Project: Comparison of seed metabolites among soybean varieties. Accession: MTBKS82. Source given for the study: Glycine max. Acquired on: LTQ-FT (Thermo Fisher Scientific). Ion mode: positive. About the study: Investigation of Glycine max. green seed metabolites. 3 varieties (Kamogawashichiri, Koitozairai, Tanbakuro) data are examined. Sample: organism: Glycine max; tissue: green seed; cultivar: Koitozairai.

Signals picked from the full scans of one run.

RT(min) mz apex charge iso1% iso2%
20.07 252.087 2.3e3 - - -
20.07 552.265 2.1e3 - - -
20.11 431.191 5.0e3 - - -
20.11 610.271 2.4e3 - - -
20.11 1123.706 1.2e3 1 49 -
20.11 1139.612 1.2e3 - - -
20.11 609.321 8.2e2 - - -
20.16 1140.657 4.1e3 1 38 -
20.16 469.354 2.2e3 - - -
20.16 1119.817 1.5e3 - - -
20.16 810.962 1.4e3 - - -
20.16 610.258 1.1e3 - - -
20.16 610.246 9.8e2 - - -
20.16 267.236 7.5e2 - - -
20.20 911.284 3.7e3 - - -
20.20 376.019 1.8e3 - - -
20.20 609.229 1.2e3 - - -
20.20 1102.617 1.1e3 - - -
20.25 595.141 2.5e3 - - -
20.25 304.634 1.2e3 - - -
20.25 266.235 9.6e2 - - -
20.29 537.124 6.4e3 1 27 -
20.29 540.946 2.0e3 - - -
20.29 554.150 1.6e3 - - -
20.29 198.185 1.3e3 - - -
20.29 382.029 1.2e3 - - -
20.29 224.186 1.1e3 - - -
20.34 382.103 4.5e3 - - -
20.34 486.209 4.5e3 - - -
20.34 399.129 1.8e3 - - -
20.34 1119.643 1.1e3 - - -
20.34 537.104 8.9e2 - - -
20.38 995.280 4.6e3 - - -
20.38 382.128 1.2e3 - - -
20.42 614.147 6.6e3 1 48 17
20.42 1193.284 6.4e3 - - -
20.42 614.185 6.3e3 - - -
20.42 614.197 5.4e3 - - -
20.42 391.087 4.2e3 - - -
20.42 614.121 3.0e3 - - -
20.42 614.134 2.5e3 - - -
20.42 378.050 8.8e2 - - -
20.42 1119.671 7.8e2 - - -
20.42 235.169 7.7e2 - - -
20.46 519.095 6.1e3 - - -
20.46 597.110 4.6e3 - - -
20.46 599.161 2.4e3 - - -
20.46 307.080 2.1e3 - - -
20.46 307.083 2.0e3 - - -
20.46 307.086 1.5e3 - - -
20.46 391.077 1.1e3 - - -
20.46 1102.579 8.0e2 - - -
20.50 610.212 1.0e3 - - -
20.54 380.022 1.2e3 - - -
20.63 567.113 6.6e3 1 24 -
20.63 702.261 4.8e3 1 32 -
20.63 584.185 3.8e3 - - -
20.63 567.103 3.1e3 - - -
20.63 283.562 1.8e3 - - -
20.63 391.092 1.1e3 - - -
20.63 292.078 1.1e3 - - -
20.63 380.027 8.9e2 - - -
20.68 584.173 4.7e3 1 19 -
20.68 1150.290 4.4e3 1 52 -
20.68 1133.266 3.3e3 - - -
20.68 283.565 2.6e3 - - -
20.68 568.128 2.4e3 - - -
20.68 551.853 1.9e3 - - -
20.68 292.075 1.5e3 - - -
20.68 1175.411 1.5e3 - - -
20.72 376.019 1.8e3 - - -
20.72 584.128 1.4e3 - - -
20.72 1119.785 1.2e3 - - -
20.76 609.255 3.1e3 1 31 -
20.76 611.233 2.1e3 - - -
20.76 1121.732 1.1e3 - - -
20.76 811.445 9.2e2 - - -
20.76 1118.853 8.5e2 - - -
20.76 626.280 8.4e2 - - -
20.76 405.448 7.8e2 - - -
20.81 811.920 2.4e3 - - -
20.81 628.261 2.3e3 - - -
20.81 595.166 2.2e3 - - -
20.81 378.016 1.9e3 - - -
20.81 304.641 1.2e3 - - -
20.81 1118.596 1.2e3 - - -
20.81 1141.658 1.0e3 - - -
20.85 476.208 2.6e3 - - -
20.85 905.404 1.9e3 - - -
20.85 324.207 1.0e3 - - -
20.90 733.247 4.6e3 1 55 -
20.90 537.105 3.4e3 - - -
20.90 537.136 3.4e3 - - -
20.90 476.206 2.8e3 - - -
20.90 553.119 2.4e3 1 50 -
20.90 537.084 1.7e3 - - -
20.90 609.242 8.2e2 - - -
20.94 554.130 3.0e3 - - -
20.94 810.828 1.0e3 - - -
20.98 630.167 5.1e3 - - -
20.98 470.358 1.0e3 - - -
20.98 625.248 8.5e2 - - -
21.02 1118.773 1.8e3 - - -
21.06 376.032 1.9e3 - - -
21.06 625.292 8.7e2 - - -
21.06 607.265 7.7e2 - - -
21.11 503.213 2.0e3 - - -
21.18 1111.392 6.6e3 1 57 -
21.18 167.708 2.9e3 - - -
21.18 251.544 2.0e3 - - -
21.21 520.145 6.5e3 1 51 -
21.21 167.703 4.9e3 - - -
21.21 502.616 4.8e3 - - -
21.21 1005.041 4.1e3 - - -
21.21 252.059 3.9e3 - - -
21.21 167.705 3.7e3 - - -
21.21 502.576 3.5e3 - - -
21.21 1022.255 3.3e3 - - -
21.21 503.179 2.9e3 - - -
21.21 167.709 2.9e3 - - -
21.21 251.546 2.8e3 2 42 -
21.21 381.036 2.7e3 - - -
21.21 503.204 2.6e3 - - -
21.21 251.570 2.4e3 - - -
21.21 503.032 2.3e3 - - -
21.21 376.019 2.3e3 - - -
21.21 378.016 2.2e3 - - -
21.21 376.024 2.2e3 - - -
21.21 502.584 2.1e3 - - -
21.21 1005.395 1.8e3 - - -
21.21 503.221 1.7e3 - - -
21.21 1102.538 1.5e3 - - -
21.24 251.551 6.4e3 2 19 -
21.24 167.706 5.9e3 - - -
21.24 167.704 5.5e3 - - -
21.24 251.547 4.8e3 2 25 -
21.24 548.177 4.6e3 - - -
21.24 502.635 3.2e3 - - -
21.24 502.561 1.9e3 - - -
21.27 266.559 4.8e3 - - -
21.27 251.566 4.1e3 - - -
21.27 167.703 4.0e3 - - -
21.27 534.161 3.2e3 - - -
21.27 251.568 3.1e3 - - -
21.27 1494.498 2.7e3 - - -
21.27 1005.011 2.5e3 - - -
21.27 377.041 2.2e3 - - -
21.27 503.195 2.1e3 - - -
21.27 1035.064 1.9e3 - - -
21.27 503.015 1.8e3 - - -
21.27 167.701 1.7e3 - - -
21.27 380.022 1.3e3 - - -
21.30 533.160 4.3e3 - - -
21.30 533.067 3.3e3 - - -
21.30 503.040 2.8e3 - - -
21.30 266.553 2.2e3 - - -
21.33 266.560 6.4e3 2 54 -
21.33 266.551 2.3e3 - - -
21.33 733.267 2.1e3 - - -
21.33 380.025 1.6e3 - - -
21.36 224.185 1.8e3 - - -
21.39 469.354 1.8e3 - - -
21.42 937.298 4.5e3 1 57 -
21.42 382.029 1.4e3 - - -
21.46 810.874 2.0e3 - - -
21.50 614.172 4.6e3 - - -
21.50 597.145 2.5e3 - - -
21.50 1118.636 1.5e3 - - -
21.54 626.245 5.7e3 - - -
21.54 570.145 3.4e3 - - -
21.54 540.612 2.5e3 - - -
21.54 609.230 1.9e3 - - -
21.54 376.019 1.8e3 - - -
21.54 1123.707 1.2e3 - - -
21.54 198.185 1.2e3 - - -
21.54 236.179 7.5e2 - - -
21.58 538.228 5.5e3 - - -
21.58 503.174 4.0e3 - - -
21.58 266.232 2.7e3 - - -
21.58 450.227 2.6e3 - - -
21.58 810.440 2.0e3 - - -
21.58 1101.533 1.2e3 - - -
21.61 1029.251 5.7e3 1 59 -
21.61 985.226 5.2e3 - - -
21.61 378.040 3.1e3 - - -
21.61 433.151 1.4e3 - - -
21.61 609.243 1.1e3 - - -
21.61 216.546 8.5e2 - - -
21.65 434.104 5.5e3 - - -
21.65 216.557 4.9e3 - - -
21.65 1253.618 3.5e3 - - -
21.65 432.598 3.3e3 - - -
21.65 216.560 3.0e3 - - -
21.65 216.558 2.4e3 - - -
21.65 432.604 2.2e3 - - -
21.65 216.548 1.5e3 - - -
21.65 610.298 8.7e2 - - -
21.68 463.123 3.3e3 - - -
21.68 905.403 2.9e3 - - -
21.68 376.019 1.6e3 - - -
